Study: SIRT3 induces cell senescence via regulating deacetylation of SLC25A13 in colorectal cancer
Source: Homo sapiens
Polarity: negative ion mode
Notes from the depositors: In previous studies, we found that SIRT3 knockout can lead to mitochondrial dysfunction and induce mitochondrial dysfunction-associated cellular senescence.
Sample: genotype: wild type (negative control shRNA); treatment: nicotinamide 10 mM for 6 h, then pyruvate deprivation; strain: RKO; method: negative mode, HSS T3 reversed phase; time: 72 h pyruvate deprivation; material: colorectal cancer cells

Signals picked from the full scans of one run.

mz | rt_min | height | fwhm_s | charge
558.1102 | 8.16 | 3.0e5 | 5 | -
80.9150 | 8.16 | 2.8e5 | 189 | -
545.1269 | 8.17 | 1.0e6 | 4 | -
359.1558 | 8.17 | 9.6e5 | 5 | -
342.1293 | 8.17 | 7.2e5 | 5 | -
470.1409 | 8.17 | 6.2e5 | 6 | -
322.0335 | 8.17 | 4.9e5 | 3 | -
267.0952 | 8.17 | 4.4e5 | 7 | -
308.1087 | 8.17 | 4.4e5 | 5 | -
434.2126 | 8.17 | 3.9e5 | 4 | -
85.0276 | 8.17 | 3.7e5 | 7 | -
505.1061 | 8.17 | 3.4e5 | 11 | -
548.1265 | 8.17 | 3.3e5 | 5 | -
412.2184 | 8.17 | 2.5e5 | 6 | -
130.0854 | 8.19 | 1.6e6 | 5 | -
373.1713 | 8.19 | 1.2e6 | 6 | -
224.0550 | 8.19 | 1.0e6 | 5 | -
225.0867 | 8.19 | 9.2e5 | 5 | -
259.0383 | 8.19 | 9.1e5 | 4 | -
409.1271 | 8.19 | 8.6e5 | 4 | -
451.0947 | 8.19 | 5.1e5 | 4 | -
518.1160 | 8.19 | 4.8e5 | 7 | -
267.0193 | 8.19 | 4.8e5 | 4 | -
445.1379 | 8.19 | 4.5e5 | 4 | -
112.0385 | 8.19 | 4.0e5 | 51 | -
118.0491 | 8.19 | 3.4e5 | 124 | -
183.1123 | 8.19 | 2.7e5 | 4 | -
159.0282 | 8.19 | 2.7e5 | 6 | -
132.0284 | 8.19 | 2.5e5 | 15 | -
125.0225 | 8.19 | 2.5e5 | 77 | -
271.0924 | 8.19 | 2.2e5 | 6 | -
303.1185 | 8.21 | 2.2e6 | 4 | -
318.0274 | 8.21 | 2.2e6 | 5 | -
349.0792 | 8.21 | 2.1e6 | 4 | -
346.1605 | 8.21 | 2.0e6 | 6 | -
101.0225 | 8.21 | 2.0e6 | 15 | -
316.0787 | 8.21 | 1.9e6 | 4 | -
216.0864 | 8.21 | 1.5e6 | 4 | -
141.0287 | 8.21 | 1.5e6 | 13 | -
219.0995 | 8.21 | 1.4e6 | 4 | -
342.0860 | 8.21 | 1.3e6 | 3 | -
271.0137 | 8.21 | 1.3e6 | 5 | -
107.0232 | 8.21 | 1.2e6 | 21 | -
317.0189 | 8.21 | 1.2e6 | 5 | -
113.0337 | 8.21 | 1.1e6 | 18 | -
102.0178 | 8.21 | 1.0e6 | 60 | -
330.1656 | 8.21 | 1.0e6 | 5 | -
308.0976 | 8.21 | 9.2e5 | 5 | -
486.1824 | 8.21 | 9.0e5 | 4 | -
313.0247 | 8.21 | 8.8e5 | 5 | -
332.1239 | 8.21 | 8.7e5 | 4 | -
328.1499 | 8.21 | 7.7e5 | 5 | -
501.1931 | 8.21 | 7.4e5 | 4 | -
144.0283 | 8.21 | 7.0e5 | 4 | -
180.0398 | 8.21 | 6.5e5 | 17 | -
172.0962 | 8.21 | 6.5e5 | 4 | -
486.2039 | 8.21 | 5.7e5 | 4 | -
139.0130 | 8.21 | 5.6e5 | 12 | -
306.9903 | 8.21 | 5.6e5 | 5 | -
152.0447 | 8.21 | 5.4e5 | 109 | -
359.0300 | 8.21 | 5.3e5 | 4 | -
103.0018 | 8.21 | 5.2e5 | 17 | -
186.0755 | 8.21 | 5.0e5 | 6 | -
130.0127 | 8.21 | 4.9e5 | 17 | -
276.0608 | 8.21 | 4.9e5 | 5 | -
399.1868 | 8.21 | 4.9e5 | 11 | -
302.0636 | 8.21 | 4.8e5 | 5 | -
403.1817 | 8.21 | 4.5e5 | 10 | -
138.0290 | 8.21 | 4.3e5 | 41 | -
274.0219 | 8.21 | 4.2e5 | 4 | -
126.0178 | 8.21 | 4.0e5 | 22 | -
150.0291 | 8.21 | 4.0e5 | 136 | -
99.0432 | 8.21 | 4.0e5 | 6 | -
169.0237 | 8.21 | 3.7e5 | 8 | -
110.0229 | 8.21 | 3.6e5 | 90 | -
159.0394 | 8.21 | 3.4e5 | 15 | -
171.0394 | 8.21 | 3.1e5 | 11 | -
198.0504 | 8.21 | 2.8e5 | 9 | -
168.0397 | 8.21 | 2.8e5 | 42 | -
182.0555 | 8.21 | 2.8e5 | 107 | -
91.0280 | 8.21 | 2.7e5 | 7 | -
109.0025 | 8.21 | 2.7e5 | 14 | -
161.0801 | 8.21 | 2.6e5 | 5 | -
196.0347 | 8.21 | 2.4e5 | 8 | -
251.1025 | 8.22 | 1.6e6 | 4 | -
98.0229 | 8.22 | 1.4e6 | 43 | -
116.0334 | 8.22 | 1.4e6 | 237 | -
388.1711 | 8.22 | 1.3e6 | 4 | -
227.1386 | 8.22 | 1.3e6 | 6 | -
95.0232 | 8.22 | 1.1e6 | 118 | -
96.0072 | 8.22 | 9.1e5 | 74 | -
356.1450 | 8.22 | 8.4e5 | 4 | -
99.0181 | 8.22 | 7.6e5 | 128 | -
155.0444 | 8.22 | 6.6e5 | 71 | -
123.0181 | 8.22 | 6.0e5 | 110 | -
164.0448 | 8.22 | 6.0e5 | 98 | -
129.0287 | 8.22 | 4.9e5 | 20 | -
292.1290 | 8.22 | 4.6e5 | 3 | -
360.1761 | 8.22 | 4.1e5 | 4 | -
121.0388 | 8.22 | 3.9e5 | 104 | -
260.0765 | 8.22 | 3.7e5 | 9 | -
272.0217 | 8.22 | 3.1e5 | 4 | -
350.1445 | 8.22 | 3.1e5 | 5 | -
78.9170 | 8.22 | 2.9e5 | 45 | -
411.0252 | 8.24 | 8.8e5 | 4 | -
298.1394 | 8.24 | 7.9e5 | 5 | -
78.9572 | 8.24 | 7.5e5 | 17 | -
278.1134 | 8.24 | 5.4e5 | 5 | -
304.0959 | 8.24 | 4.6e5 | 4 | -
503.1430 | 8.24 | 3.5e5 | 4 | -
366.1289 | 8.24 | 3.4e5 | 5 | -
332.0952 | 8.24 | 3.4e5 | 5 | -
115.0130 | 8.24 | 3.4e5 | 10 | -
343.0960 | 8.24 | 3.3e5 | 4 | -
314.1710 | 8.24 | 3.2e5 | 4 | -
214.0459 | 8.24 | 2.7e5 | 47 | -
407.1557 | 8.24 | 2.4e5 | 7 | -
237.0614 | 8.24 | 2.3e5 | 17 | -
176.0448 | 8.24 | 1.8e5 | 101 | -
293.1132 | 8.25 | 2.2e6 | 5 | 1
122.0229 | 8.25 | 1.1e6 | 195 | -
261.0539 | 8.25 | 8.8e5 | 10 | -
312.0761 | 8.25 | 6.4e5 | 4 | -
360.0860 | 8.25 | 6.2e5 | 5 | -
86.0229 | 8.25 | 5.9e5 | 107 | -
220.0966 | 8.25 | 5.8e5 | 4 | -
260.1028 | 8.25 | 5.8e5 | 7 | -
265.1183 | 8.25 | 5.8e5 | 4 | -
126.0290 | 8.25 | 5.0e5 | 155 | -
165.0306 | 8.25 | 4.7e5 | 6 | -
452.2497 | 8.25 | 4.2e5 | 4 | -
429.1086 | 8.25 | 4.1e5 | 4 | -
413.2026 | 8.25 | 3.6e5 | 10 | -
355.1972 | 8.25 | 2.7e5 | 6 | -
380.1449 | 8.25 | 2.6e5 | 6 | -
433.1364 | 8.25 | 2.1e5 | 9 | -
88.0102 | 8.25 | 1.7e5 | 18 | -
101.0225 | 8.27 | 2.2e6 | 180 | -
261.0869 | 8.27 | 1.8e6 | 4 | 1
127.0130 | 8.27 | 1.6e6 | 290 | -
114.0178 | 8.27 | 1.3e6 | 67 | -
415.0897 | 8.27 | 8.8e5 | 4 | -
130.0491 | 8.27 | 8.0e5 | 438 | -
219.0762 | 8.27 | 7.3e5 | 4 | -
116.0487 | 8.27 | 6.9e5 | 4 | -
335.1237 | 8.27 | 6.8e5 | 4 | -
273.1081 | 8.27 | 6.6e5 | 4 | -
394.1365 | 8.27 | 5.6e5 | 6 | -
235.0711 | 8.27 | 4.8e5 | 4 | -
112.0021 | 8.27 | 4.8e5 | 21 | -
408.1398 | 8.27 | 4.4e5 | 6 | -
153.0288 | 8.27 | 4.4e5 | 108 | -
168.0649 | 8.27 | 4.2e5 | 5 | -
143.0444 | 8.27 | 3.3e5 | 40 | -
445.1926 | 8.27 | 2.7e5 | 6 | -
97.0025 | 8.27 | 2.4e5 | 15 | -
418.1272 | 8.27 | 2.4e5 | 11 | -
194.0556 | 8.27 | 2.3e5 | 74 | -
170.0554 | 8.27 | 2.2e5 | 18 | -
145.0237 | 8.27 | 2.2e5 | 13 | -
458.2240 | 8.27 | 1.9e5 | 5 | -
156.0396 | 8.27 | 1.9e5 | 16 | -
210.0505 | 8.27 | 1.7e5 | 20 | -
100.0385 | 8.27 | 1.7e5 | 24 | -
407.1708 | 8.29 | 2.1e6 | 4 | 1
331.0594 | 8.29 | 1.7e6 | 4 | -
242.0658 | 8.29 | 1.6e6 | 4 | -
288.0715 | 8.29 | 1.1e6 | 5 | -
1018.3967 | 8.29 | 8.9e5 | 4 | 1
87.0433 | 8.29 | 8.6e5 | 5 | -
333.0750 | 8.29 | 7.9e5 | 3 | -
390.0146 | 8.29 | 7.5e5 | 4 | -
394.0090 | 8.29 | 7.2e5 | 4 | -
324.1916 | 8.29 | 7.1e5 | 5 | -
281.1104 | 8.29 | 7.0e5 | 4 | -
337.1031 | 8.29 | 6.4e5 | 4 | -
249.0868 | 8.29 | 6.1e5 | 4 | -
290.1136 | 8.29 | 6.1e5 | 4 | -
348.0038 | 8.29 | 5.7e5 | 4 | -
351.0118 | 8.29 | 4.8e5 | 4 | -
349.0118 | 8.29 | 4.2e5 | 4 | -
322.1243 | 8.29 | 4.0e5 | 4 | -
420.1067 | 8.29 | 3.8e5 | 4 | -
350.1344 | 8.29 | 3.7e5 | 9 | -
392.1190 | 8.29 | 3.5e5 | 7 | -
476.1687 | 8.29 | 2.0e5 | 5 | -
153.0176 | 8.29 | 1.9e5 | 19 | -
365.1338 | 8.29 | 1.9e5 | 4 | -
297.0651 | 8.30 | 1.6e6 | 3 | -
503.2343 | 8.30 | 1.5e6 | 4 | 1
96.9677 | 8.30 | 1.4e6 | 17 | -
293.1497 | 8.30 | 9.7e5 | 4 | -
179.0367 | 8.30 | 9.3e5 | 3 | -
358.1970 | 8.30 | 6.4e5 | 6 | -
381.2130 | 8.30 | 5.4e5 | 4 | -
336.1189 | 8.30 | 4.8e5 | 12 | -
219.0860 | 8.30 | 4.2e5 | 5 | -
610.1832 | 8.30 | 3.3e5 | 4 | -
326.2073 | 8.30 | 2.7e5 | 8 | -
472.2395 | 8.30 | 2.6e5 | 6 | -
